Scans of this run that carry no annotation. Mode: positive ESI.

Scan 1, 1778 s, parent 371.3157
# m/z	norm. int.
111.0318	0.04
128.9582	0.19
146.9938	0.23
161.0325	0.02
177.1194	0.02
194.9839	0.18
203.0768	0.03
213.1143	0.01
241.1350	0.42
255.1688	0.01
259.0704	1.00
271.1260	0.02
283.1205	0.02
286.9862	0.02
294.9376	0.11
307.9953	0.01
311.0352	0.11
312.3037	0.01
313.1543	0.05
315.2455	0.01
328.9323	0.98
329.8276	0.02
339.4048	0.01
343.1129	0.02
353.1337	0.32
354.9976	0.67
356.0933	0.01
362.3515	0.02

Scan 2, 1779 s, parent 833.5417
# m/z	norm. int.
219.1852	0.04
356.1125	0.07
478.6795	0.03
486.4568	0.04
552.3647	0.06
582.4344	0.03
623.5933	0.03
626.5674	0.03
648.5433	0.04
658.4260	0.03
669.7262	0.04
686.4924	0.10
704.4178	1.00
710.4011	0.04
739.8030	0.04
742.6583	0.05
743.5493	0.05
745.6014	0.05
746.6245	0.20
748.4536	0.04
760.4956	0.23
770.6432	0.16
773.3253	0.04
776.5594	0.04
802.3088	0.05
806.4196	0.03
815.6600	0.22
816.8605	0.09

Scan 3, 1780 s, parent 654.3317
# m/z	norm. int.
125.9078	0.06
132.0104	0.05
186.9609	0.22
264.2407	0.06
311.2969	0.09
313.2432	0.09
322.0576	0.06
323.2261	0.08
327.1735	0.07
369.2671	0.23
371.1806	1.00
422.6903	0.06
444.6956	0.05
569.9427	0.05
618.1099	0.05

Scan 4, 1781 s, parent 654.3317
# m/z	norm. int.
227.0972	0.12
229.0858	0.14
279.2733	0.09
285.1193	0.15
312.9411	0.23
368.2654	0.12
369.3158	0.60
370.2031	0.34
371.2245	1.00
404.3094	0.09
419.1834	0.13
443.2027	0.10
453.5075	0.10
457.4382	0.11
496.4058	0.15
524.4482	0.11
550.2648	0.10
557.1201	0.12
573.8849	0.25
576.4854	0.14
577.2278	0.09
595.6725	0.34
599.2230	0.20
608.4099	0.11
610.1237	0.16
625.4503	0.15
636.3138	0.45
637.2973	0.25

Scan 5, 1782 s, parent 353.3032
# m/z	norm. int.
109.1327	0.25
111.1266	0.15
181.1879	0.11
201.1849	0.17
221.0262	0.13
227.0900	0.13
247.0536	0.05
263.2221	0.09
265.1932	0.09
271.2665	0.16
275.1436	0.30
297.2609	0.10
301.2434	0.17
310.1414	0.09
311.2004	0.32
314.9726	0.24
335.2953	1.00
337.1153	0.16

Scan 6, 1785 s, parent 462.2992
# m/z	norm. int.
120.9820	0.10
121.9773	0.03
137.0008	0.41
138.9926	0.14
148.9883	0.02
162.0086	0.91
163.0038	0.26
178.0272	1.00
179.0349	0.54
179.9954	0.02

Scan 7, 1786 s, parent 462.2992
# m/z	norm. int.
120.9546	0.03
121.9418	0.01
136.9375	0.17
160.9779	0.01
161.9702	0.36
162.9468	0.03
177.9687	1.00
178.9557	0.10
404.2637	0.01
444.2113	0.01
445.3532	0.01

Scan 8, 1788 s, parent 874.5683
# m/z	norm. int.
491.3199	0.10
532.4960	0.10
547.0607	0.15
575.5762	0.07
583.2181	0.08
590.3235	0.42
614.5057	0.27
638.4255	0.09
656.4475	0.10
678.6255	0.09
689.7783	0.96
732.7437	0.13
740.4852	0.08
754.6713	0.10
776.8224	0.08
777.6284	0.08
787.5356	0.82
788.6724	0.17
814.7555	0.27
815.6953	0.78
816.4154	0.07
842.7562	0.11
852.9023	0.13
856.5676	1.00
857.2727	0.19
865.0739	0.16
866.4056	0.10
867.3217	0.10

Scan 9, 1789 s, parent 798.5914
# m/z	norm. int.
120.9660	0.02
125.0004	0.03
136.9322	0.02
146.9823	0.03
162.9542	0.02
184.0730	1.00
185.0769	0.03
207.9978	0.12
232.8233	0.02
236.1291	0.02
245.2517	0.02
245.8785	0.01
249.8551	0.02
310.2101	0.02
318.8008	0.02
352.2563	0.02
357.2451	0.02
441.0592	0.01
445.7282	0.01
565.4649	0.01
602.9106	0.01
615.4954	0.19
653.3636	0.02
669.6082	0.02
724.0576	0.02
739.4800	0.05
739.5749	0.04
763.8699	0.02

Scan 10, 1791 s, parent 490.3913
# m/z	norm. int.
95.0856	0.02
97.1014	0.02
100.1122	0.02
109.1013	0.01
111.1168	0.01
206.9735	0.03
207.9836	0.05
208.9832	0.02
222.9763	0.26
223.9779	1.00
224.8694	0.02
224.9785	0.30
234.8633	0.01
263.2361	0.03
450.8942	0.03
472.2269	0.01
486.2077	0.14
487.2090	0.03
488.2230	0.44

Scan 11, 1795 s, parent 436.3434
# m/z	norm. int.
98.9841	0.56
124.9996	1.00
128.0705	0.07
149.0231	0.11
151.0117	0.10
152.0197	0.07
152.0709	0.04
153.0274	0.03
184.0729	0.85
187.1910	0.03
198.1097	0.03
210.9508	0.05
349.1982	0.23
350.2038	0.07
368.0735	0.04
392.2420	0.13
393.2966	0.04
400.4256	0.03

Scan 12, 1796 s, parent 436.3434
# m/z	norm. int.
151.1629	0.05
184.1307	0.16
210.8999	0.13
211.8975	0.05
212.8199	0.08
322.9960	0.94
323.9612	0.17
324.9075	1.00
326.9663	0.21
336.3152	0.05
338.2012	0.31
349.1528	0.09
375.2207	0.04
380.0838	0.07
381.4069	0.16
391.3987	0.26
392.3642	0.13
393.0080	0.07
395.0922	0.06
405.3616	0.05
418.5067	0.32
419.3301	0.19
425.1170	0.05
428.3412	0.06

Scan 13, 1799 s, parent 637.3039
# m/z	norm. int.
147.1162	0.01
184.0728	0.02
239.0459	0.02
295.1096	0.01
329.2426	0.02
330.2455	0.03
337.0233	0.08
393.0857	0.16
469.1168	0.04
525.1794	0.41
581.2419	1.00
637.3042	0.15

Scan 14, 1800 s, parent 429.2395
# m/z	norm. int.
146.8452	0.01
208.8999	0.12
283.1016	0.01
298.9777	0.01
309.2081	0.03
310.2620	0.02
311.2722	0.01
318.8807	1.00
319.9803	0.03
337.0782	0.01
341.0027	0.28
341.9496	0.01
355.2495	0.01
369.1410	0.02
370.9317	0.06
385.2274	0.01
386.3799	0.02
397.4395	0.02
402.0177	0.04
403.0551	0.01
411.1437	0.13
412.1318	0.02

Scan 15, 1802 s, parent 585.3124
# m/z	norm. int.
195.0136	0.06
221.1518	0.02
300.9167	0.10
341.3136	0.07
371.2825	0.04
396.4746	0.03
397.1985	0.04
400.4077	0.03
422.4198	0.02
439.4695	0.13
442.6718	0.02
443.6662	0.04
461.3621	1.00
462.4981	0.04
483.3570	0.02
505.4634	0.04
513.5280	0.03
523.2211	0.04
524.6208	0.04
525.4064	0.09
527.0403	0.06
541.4859	0.03
549.3198	0.07
553.3978	0.04
557.1555	0.03
566.6398	0.15
567.5046	0.32
568.4147	0.14

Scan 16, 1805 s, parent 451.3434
# m/z	norm. int.
198.9985	0.04
203.1862	0.04
227.0250	0.09
244.9400	0.09
248.0907	0.05
265.2881	0.07
269.2607	0.05
315.2000	0.05
319.1447	0.08
333.1051	0.10
377.4580	0.04
391.3843	0.16
392.2632	0.13
393.3082	0.07
395.2248	0.13
398.0666	0.11
405.4313	0.11
409.2560	0.09
410.1909	0.09
415.3669	0.12
416.4237	0.04
420.3120	0.06
422.1604	0.04
423.3153	0.09
431.9444	0.06
433.2476	1.00
434.1913	0.27
442.3630	0.06

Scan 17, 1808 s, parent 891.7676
# m/z	norm. int.
444.5464	0.08
471.1536	0.10
474.3228	0.09
489.3379	0.09
491.2861	0.26
537.2773	0.09
575.4473	0.09
603.6407	0.11
607.4038	0.15
608.3427	0.26
623.8838	0.08
650.0373	0.09
706.8262	0.13
749.2628	0.16
765.6016	0.10
776.7371	0.11
804.6461	0.33
823.6582	0.09
831.6915	0.34
832.6108	1.00
849.6248	0.10
856.4528	0.09
862.5933	0.08
864.4210	0.10
870.5719	0.10
873.4958	0.83
874.6764	0.50
879.4891	0.14

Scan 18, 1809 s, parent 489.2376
# m/z	norm. int.
204.9705	0.02
263.2733	0.05
317.3344	0.02
367.3691	0.02
369.3069	0.09
371.1820	0.02
377.2099	0.05
399.4803	0.02
401.1234	0.02
428.2730	0.02
429.2675	0.05
431.2065	0.04
432.4129	0.03
433.2891	0.02
441.2319	0.04
445.3258	0.03
453.5508	0.02
457.6933	0.03
458.4435	0.10
468.2539	0.02
469.4034	0.05
470.2816	0.11
471.3154	0.19
472.4149	0.04
480.8635	0.02
485.2288	0.04
486.2240	0.15
487.2506	1.00

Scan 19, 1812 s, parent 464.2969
# m/z	norm. int.
122.9800	0.11
123.9755	0.03
137.0007	0.03
138.0002	0.02
138.9989	0.40
140.9908	0.16
150.9861	0.02
162.0086	0.06
163.0056	0.02
163.0109	0.02
164.0067	1.00
165.0018	0.30
178.0272	0.06
179.0227	0.01
179.0368	0.02
180.0254	0.95
181.0332	0.56
181.9930	0.02

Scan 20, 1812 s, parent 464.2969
# m/z	norm. int.
122.9870	0.03
123.9754	0.01
136.9834	0.01
138.0274	0.01
138.8786	0.18
161.9223	0.03
163.0633	0.03
163.9215	0.33
164.9133	0.02
178.0308	0.05
178.9804	0.05
179.9426	1.00
180.9277	0.11
405.3380	0.03
406.2628	0.03
422.1930	0.05
445.3851	0.02
446.3051	0.06
447.3199	0.02

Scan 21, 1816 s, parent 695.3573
# m/z	norm. int.
329.2179	0.83
347.2377	0.14
375.3037	0.12
397.2367	0.11
411.0675	0.20
485.4685	0.22
505.5343	0.13
513.6648	0.20
521.5667	0.16
535.4308	0.15
551.5572	0.24
571.6259	0.12
594.1420	0.12
597.6232	0.15
613.9959	0.24
634.9912	0.20
635.6289	0.78
636.5880	0.22
637.5864	0.60
639.4337	0.52
653.1354	0.12
659.6058	0.34
663.3790	0.57
667.2635	0.18
676.7873	0.55
677.5771	1.00
678.6470	0.22
686.4569	0.36

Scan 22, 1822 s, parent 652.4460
# m/z	norm. int.
184.9772	0.24
198.9707	0.15
227.1121	0.37
240.9762	0.17
255.0696	0.17
297.2598	0.18
325.0726	0.24
339.2182	0.15
340.1577	0.09
367.1787	0.13
368.2243	0.44
369.2357	1.00
374.1939	0.16
396.4228	0.11
423.2143	0.09
486.0798	0.09
506.2606	0.14
547.4042	0.18
565.4021	0.15
592.4672	0.22
606.4210	0.12
608.1833	0.17
609.1212	0.22
624.4528	0.12
629.7660	0.11
633.5786	0.14
634.5709	0.30
635.4427	0.99

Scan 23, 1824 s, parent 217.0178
# m/z	norm. int.
98.9756	0.01
105.0469	0.01
111.0439	0.05
114.0912	0.05
115.0502	0.01
120.9823	0.01
126.1513	0.01
129.0551	0.01
138.9923	0.02
144.1190	0.01
155.0701	0.19
157.0966	0.04
158.0123	0.03
161.1314	0.01
173.0807	0.14
174.9721	0.01
177.0080	0.05
187.0037	0.01
199.0964	0.02
217.0177	1.00

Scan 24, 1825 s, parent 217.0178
# m/z	norm. int.
93.0061	0.03
111.0281	0.04
129.0445	0.06
131.0774	0.06
143.0037	0.03
147.1626	0.16
153.1344	0.03
155.1114	0.29
157.0397	1.00
158.0076	0.10
158.9806	0.01
170.9383	0.02
173.1266	0.18
176.0589	0.08
198.2505	0.09
199.1696	0.77
200.1669	0.07

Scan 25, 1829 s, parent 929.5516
# m/z	norm. int.
620.2111	0.16
629.6447	0.21
632.7720	0.13
645.1588	0.34
646.4869	0.13
665.5544	0.26
668.6980	0.13
669.6785	1.00
671.1422	0.13
721.9877	0.15
767.7267	0.17
771.7539	0.13
844.4725	0.43
845.2454	0.17
865.6343	0.13
869.5980	0.52
870.4214	0.21
871.5052	0.15
872.7653	0.16
873.6924	0.28
884.7195	0.13
886.2454	0.16
887.1876	0.17
897.2340	0.19
902.7599	0.47
911.3959	0.62
912.5851	0.28
920.2483	0.24

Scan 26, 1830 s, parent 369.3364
# m/z	norm. int.
134.9586	0.09
147.1346	0.08
161.1360	0.08
177.1501	0.06
189.2061	0.09
203.1814	0.10
205.1863	0.08
215.1304	0.08
233.2066	0.11
235.2968	0.07
243.1154	0.28
257.2031	0.16
259.2553	0.12
267.1978	0.67
280.9738	0.17
283.2050	0.09
285.1793	0.46
287.1893	0.13
295.2793	0.08
309.1435	0.20
310.2008	0.07
313.0973	0.16
323.2607	0.06
327.0323	1.00
333.2821	0.07
339.2952	0.35
351.1765	0.53
352.2137	0.17

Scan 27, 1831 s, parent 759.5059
# m/z	norm. int.
177.0998	0.03
184.0810	0.15
185.0228	0.05
203.0984	0.05
219.0569	1.00
280.9759	0.09
281.9928	0.07
341.1682	0.03
429.1308	0.04
430.1927	0.05
503.2258	0.05
504.1654	0.12
505.2244	0.03
518.3654	0.02
574.3340	0.04
605.5934	0.17
674.5214	0.04
685.3772	0.04
686.4419	0.07
699.3762	0.06
700.4506	0.05
701.4305	0.03
703.4523	0.02
715.3860	0.02
723.2456	0.02
741.1011	0.09
742.3314	0.70
743.2578	0.02

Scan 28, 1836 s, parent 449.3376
# m/z	norm. int.
109.1076	0.02
243.0594	0.02
319.1428	0.02
333.3067	0.05
345.1996	0.02
346.9006	0.03
349.2545	0.03
352.3858	0.02
365.1209	0.03
369.2920	0.02
375.1668	0.02
382.0716	0.03
389.3314	0.04
391.3113	0.08
392.9181	0.17
394.1761	0.03
399.6536	0.07
405.1427	0.11
408.3463	0.02
413.2532	0.06
414.2154	0.03
420.4639	0.03
421.2100	0.02
431.3867	0.20
432.3465	0.09
438.3279	0.04
440.4670	0.02
449.3418	1.00

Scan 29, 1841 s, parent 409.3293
# m/z	norm. int.
198.9521	0.05
227.1560	0.07
235.2443	0.05
265.2567	0.07
285.0797	0.05
293.2943	0.09
297.0739	0.13
299.2873	0.06
321.3552	0.05
324.0118	0.06
339.2699	0.09
347.1131	0.06
349.2270	1.00
350.3246	0.11
365.1255	0.07
366.2307	0.12
367.4189	0.09
376.9801	0.08
391.2528	0.91
392.3294	0.19
393.1922	0.06

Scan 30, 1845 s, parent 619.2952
# m/z	norm. int.
361.1028	0.03
417.1945	0.03
451.1669	0.01
473.3797	0.02
507.1580	0.06
533.2981	0.02
563.2443	0.27
589.2565	0.35
589.9745	0.01
601.5009	0.01
619.2914	1.00

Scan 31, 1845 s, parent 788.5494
# m/z	norm. int.
101.0588	0.01
111.0438	0.03
124.9996	0.02
129.0546	0.03
184.0728	1.00
185.0767	0.04
186.0768	0.02
201.1116	0.09
313.2367	0.28
401.2155	0.16
421.2310	0.01
513.3426	0.05

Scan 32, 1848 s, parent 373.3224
# m/z	norm. int.
111.1357	0.05
112.1350	0.02
113.0893	0.02
129.0085	0.17
130.0248	0.15
131.0796	0.09
147.1412	0.13
147.9776	0.12
149.0195	0.10
163.1342	0.01
187.0353	0.07
241.2052	0.06
242.1755	0.20
243.1608	0.27
255.2162	0.02
259.1350	0.16
260.1481	0.77
261.1220	1.00
262.0633	0.02
315.1270	0.07
329.2892	0.02
331.3243	0.03
341.2839	0.01
346.2043	0.02
355.2365	0.12
356.9749	0.11
357.7541	0.02
366.1050	0.01

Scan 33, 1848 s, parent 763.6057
# m/z	norm. int.
121.1396	0.03
156.0601	0.03
184.0729	1.00
185.0765	0.24
186.0769	0.12
380.6824	0.03
393.2938	0.04
443.1357	0.03
506.9512	0.03
578.5045	0.03
632.0694	0.03
651.7139	0.03
665.4537	0.29
706.2781	0.04

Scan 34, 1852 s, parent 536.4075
# m/z	norm. int.
104.1071	0.16
124.9996	0.01
147.0656	0.01
149.0447	0.07
167.0550	0.01
181.0259	0.03
184.0731	0.04
221.0842	0.02
223.0630	0.01
239.0945	0.01
240.0993	0.05
281.0509	0.12
299.0615	0.14
341.0170	0.02
344.9765	0.03
359.0275	0.02
415.0364	0.09
503.1083	0.01
536.4069	1.00

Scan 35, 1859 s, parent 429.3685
# m/z	norm. int.
98.9842	1.00
149.0449	0.03
167.0532	0.01
172.9756	0.01
208.9527	0.58
209.9552	0.01
318.9212	0.12
341.0172	0.07
359.0274	0.12
361.9624	0.03
370.9620	0.10
371.9576	0.04

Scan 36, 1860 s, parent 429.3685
# m/z	norm. int.
209.0157	0.09
297.1725	0.01
318.8773	1.00
319.9450	0.03
341.0068	0.11
344.1243	0.01
369.2497	0.02
370.9093	0.08
401.9131	0.05
411.3334	0.03
412.2639	0.01

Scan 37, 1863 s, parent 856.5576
# m/z	norm. int.
184.1243	0.66
316.2841	0.06
416.1699	0.06
572.3654	0.16
574.5548	0.07
637.4368	0.09
638.4930	0.22
655.5901	0.05
697.8541	0.06
715.6693	0.06
721.0452	0.06
733.5571	0.06
753.3190	0.06
769.5231	1.00
770.4213	0.11
771.3812	0.32
779.6133	0.06
793.1876	0.10
796.5457	0.12
797.5792	0.10
798.7122	0.12
812.6295	0.07
813.3312	0.07
820.8176	0.14
824.6018	0.07
838.5673	0.46
839.6046	0.14
840.4727	0.08

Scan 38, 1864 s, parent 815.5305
# m/z	norm. int.
184.0428	0.44
185.1617	0.15
219.2387	0.16
385.3174	0.10
407.4468	0.12
431.3849	0.19
479.2776	0.11
481.4046	0.13
505.2438	0.92
578.4005	0.09
605.1545	0.12
608.5953	0.17
633.4767	0.12
653.7140	0.14
659.5467	0.09
673.4812	0.09
692.0609	0.11
717.5730	0.24
724.5237	0.07
730.1925	0.13
734.5184	0.11
756.6053	0.22
757.7860	0.07
759.6366	0.30
772.9614	0.09
797.6947	1.00
798.7371	0.17
801.8054	0.09

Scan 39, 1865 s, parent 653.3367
# m/z	norm. int.
117.0099	0.81
118.0133	0.10
147.0201	0.14
184.0726	0.15
189.0309	0.21
190.0334	0.07
211.0516	0.15
241.0618	0.17
242.0631	0.07
245.0931	0.45
246.0964	0.25
259.0145	0.11
264.2682	0.40
323.1760	0.19
324.1802	0.26
353.1868	0.45
354.1902	0.60
361.0956	0.14
362.0999	0.09
383.1980	0.26
384.2008	0.33
391.1071	0.51
392.1100	0.47
402.2130	0.16
417.1577	0.11
418.1629	0.21
447.1688	0.65
448.1720	1.00

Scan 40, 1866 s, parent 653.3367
# m/z	norm. int.
341.4195	0.02
353.2287	0.04
354.2333	0.08
369.2068	0.01
384.2902	0.03
391.1948	0.23
392.1415	0.17
401.2486	0.03
402.2184	0.05
418.2230	0.02
447.2151	0.68
448.1813	1.00
466.4185	0.02
492.4566	0.02
568.8791	0.03
591.5714	0.01
593.6600	0.01
594.6384	0.03
596.3800	0.02
597.3680	0.02
598.3470	0.04
608.4447	0.02
610.0206	0.03
622.4777	0.03
624.5276	0.02
636.4949	0.07
637.4581	0.05
645.2366	0.03

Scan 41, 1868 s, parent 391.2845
# m/z	norm. int.
71.0740	0.06
113.0307	0.26
148.9481	0.81
166.9600	0.19
233.1411	0.01
259.7695	0.02
261.0211	0.30
275.1101	0.01
279.0787	1.00
289.0963	0.02
373.3265	0.01

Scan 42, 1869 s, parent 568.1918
# m/z	norm. int.
163.0468	0.01
371.0681	0.34
445.1306	0.01
481.3679	0.01
507.4568	0.03
508.4460	0.02
510.5461	0.01
519.1906	1.00
549.4786	0.04
550.4827	0.08
551.4710	0.09
560.0540	0.02

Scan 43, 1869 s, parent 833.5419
# m/z	norm. int.
107.0491	0.66
147.0799	0.03
163.1115	1.00
184.0729	0.15
185.0758	0.02
213.0906	0.15
219.1739	0.76
334.1748	0.03
380.1813	0.11
440.2149	0.01
486.2224	0.25
498.2220	0.22
546.2564	0.07
554.2927	0.01
592.2650	0.15
746.4777	0.03

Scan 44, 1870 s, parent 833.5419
# m/z	norm. int.
184.1415	0.02
486.3338	0.03
498.4703	0.01
554.3070	0.01
592.2690	0.89
647.2410	0.04
648.3464	1.00
650.5009	0.01
704.2850	0.38
705.3146	0.02
735.6965	0.01
746.4111	0.06
777.5077	0.01
799.8718	0.01
811.8541	0.01
815.4438	0.03

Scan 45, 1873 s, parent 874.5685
# m/z	norm. int.
209.9820	0.08
313.0405	0.05
353.1902	0.07
507.3218	0.08
514.2980	0.05
590.2704	0.19
614.8246	0.08
649.6011	0.09
653.5339	0.08
657.4309	0.05
689.6553	0.88
690.8333	0.06
702.1331	0.06
743.8962	0.05
754.5385	0.20
776.7081	0.05
787.6711	1.00
789.1312	0.18
812.4458	0.09
814.6765	0.13
816.1046	0.10
817.4414	0.06
830.8645	0.18
838.3590	0.15
839.0010	0.07
842.1611	0.21
856.0964	0.31
856.7535	0.12

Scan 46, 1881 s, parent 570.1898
# m/z	norm. int.
371.2368	0.26
372.0929	0.04
373.0831	0.26
410.8241	0.02
465.3200	0.04
481.4738	0.02
483.3038	0.03
485.2162	0.06
486.2405	0.07
505.1552	0.03
507.3043	0.03
508.4127	0.03
509.4544	0.28
510.3338	0.11
511.2452	0.02
512.2326	0.03
521.1603	1.00
523.7004	0.03
526.6312	0.02
527.4993	0.06
528.3877	0.02
533.8928	0.03
535.2606	0.06
551.3803	0.11
552.4515	0.25
553.4091	0.51
561.5493	0.10
562.3801	0.02

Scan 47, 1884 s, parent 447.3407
# m/z	norm. int.
141.0732	0.58
149.1266	0.11
215.0594	0.08
228.1870	0.76
229.1253	0.53
231.1469	0.04
241.2450	0.17
242.0758	0.19
289.1725	1.00
295.3585	0.04
307.2135	0.32
311.7343	0.04
335.2647	0.05
351.3687	0.09
360.9241	0.04
373.4301	0.04
385.2599	0.07
387.2431	0.20
389.1191	0.12
391.2595	0.20
401.3839	0.05
403.1061	0.09
405.2670	0.08
411.4708	0.09
429.3713	0.46
430.4202	0.16
431.2274	0.16
432.4115	0.63

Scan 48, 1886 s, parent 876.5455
# m/z	norm. int.
202.1215	0.09
487.3513	0.09
533.4725	0.09
548.3188	0.12
592.4080	0.11
621.9863	0.09
638.6517	0.10
688.4752	0.22
693.4861	0.12
716.3181	0.18
740.5969	0.09
751.3094	0.14
756.5295	0.10
763.4789	0.09
789.4392	0.74
790.4614	0.17
791.5815	0.15
816.6543	0.15
817.6525	1.00
818.7982	0.23
820.1101	0.08
841.4327	0.14
844.6875	0.11
849.4467	0.09
854.3892	0.13
858.5748	0.73
859.4354	0.32
868.1855	0.09

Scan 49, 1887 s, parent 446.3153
# m/z	norm. int.
219.1865	0.02
228.0951	1.00
229.1333	0.03
241.2040	0.23
340.9554	0.01
342.1089	0.02
344.1035	0.01
371.3122	0.01
386.1459	0.03
389.2045	0.02
390.3814	0.03
403.7217	0.02
406.4691	0.02
428.1360	0.05
429.3524	0.07
430.1762	0.05
431.3353	0.71
432.3023	0.04

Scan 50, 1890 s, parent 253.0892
# m/z	norm. int.
59.0776	0.15
95.1189	0.04
119.1343	0.02
138.1049	0.02
139.0785	0.03
147.1324	0.04
151.0963	0.05
165.2111	0.04
169.0954	0.05
171.0227	0.05
174.9847	0.12
177.0043	0.10
178.0851	0.02
179.1054	0.02
183.1245	0.06
189.1523	0.05
192.9772	0.56
194.9331	0.71
197.1220	0.14
205.0598	0.04
207.1788	0.14
209.1288	0.04
210.0732	0.07
210.9263	1.00
217.2178	0.18
225.1454	0.07
235.1573	1.00
235.8353	0.05

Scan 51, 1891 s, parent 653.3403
# m/z	norm. int.
184.0730	0.03
225.0673	0.01
227.0463	0.01
229.0979	0.01
241.0627	0.01
245.0947	0.01
255.0787	0.02
281.1296	0.06
283.1089	0.06
293.1301	0.01
295.1074	0.01
297.1246	0.02
311.1402	0.11
313.1211	0.01
337.1924	0.06
339.1717	0.01
353.1874	0.02
367.2028	0.10
369.1823	0.01
391.1071	0.01
447.1691	0.04
485.1449	0.01
541.2109	0.12
597.2726	0.59
621.3104	0.02
635.3249	0.01
653.3363	1.00

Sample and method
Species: Homo sapiens
Instrument: LTQ Orbitrap Velos
Extract: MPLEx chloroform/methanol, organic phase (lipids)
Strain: Calu-3
Treatment: pandemic H1N1 influenza virus (Cal04)
Material: cultured lung cells, lipid extract
Time: 36 h
Method: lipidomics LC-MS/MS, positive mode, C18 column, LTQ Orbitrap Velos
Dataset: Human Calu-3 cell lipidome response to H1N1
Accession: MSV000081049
